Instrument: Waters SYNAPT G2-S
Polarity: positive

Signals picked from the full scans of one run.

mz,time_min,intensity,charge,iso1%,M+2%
323.1966,24.08,6.3e2,-,-,-
334.6928,24.08,6.2e2,-,-,-
802.6274,24.08,6.1e2,-,-,-
661.4700,24.08,5.7e2,-,-,-
380.2933,24.08,5.3e2,-,-,-
617.4451,24.08,4.8e2,-,-,-
345.1398,24.08,4.2e2,-,-,-
829.6550,24.17,1.6e3,-,-,-
841.6464,24.17,1.3e3,-,-,-
668.6158,24.17,1.3e3,-,-,-
703.4140,24.17,8.8e2,-,-,-
750.5530,24.17,8.2e2,-,-,-
761.5709,24.17,6.9e2,-,-,-
719.5246,24.17,6.7e2,-,-,-
437.2025,24.17,6.4e2,-,-,-
840.6439,24.17,6.3e2,-,-,-
331.1521,24.17,5.0e2,-,-,-
830.6249,24.17,4.5e2,-,-,-
833.6794,24.22,7.7e2,-,-,-
665.4284,24.22,7.4e2,-,-,-
773.5986,24.22,6.2e2,-,-,-
575.4972,24.22,5.7e2,-,-,-
831.6232,24.22,5.4e2,-,-,-
457.3011,24.22,5.4e2,-,-,-
621.3607,24.22,5.4e2,-,-,-
438.3154,24.22,4.7e2,-,-,-
832.6714,24.31,8.1e2,-,-,-
410.2869,24.31,7.1e2,-,-,-
318.2783,24.31,5.6e2,-,-,-
435.2480,24.31,5.1e2,-,-,-
430.2427,24.37,5.9e2,-,-,-
348.1564,24.37,5.0e2,-,-,-
363.3098,24.37,3.9e2,-,-,-
423.2187,24.37,3.8e2,-,-,-
533.3463,24.45,8.0e2,-,-,-
838.6157,24.45,6.6e2,-,-,-
432.2792,24.45,6.2e2,-,-,-
415.2555,24.45,5.6e2,-,-,-
666.6060,24.45,5.5e2,-,-,-
137.0461,24.45,4.3e2,-,-,-
724.5085,24.45,4.0e2,-,-,-
702.4194,24.51,1.2e3,-,-,-
776.5740,24.51,8.4e2,-,-,-
547.3596,24.51,8.0e2,-,-,-
708.1360,24.51,7.6e2,-,-,-
561.3773,24.57,7.9e2,-,-,-
323.1301,24.57,4.7e2,-,-,-
825.6310,24.57,3.7e2,-,-,-
347.1850,24.65,1.6e3,-,-,-
327.3836,24.65,1.2e3,-,-,-
327.1981,24.65,6.3e2,-,-,-
637.3913,24.65,4.3e2,-,-,-
808.7341,24.71,5.3e2,-,-,-
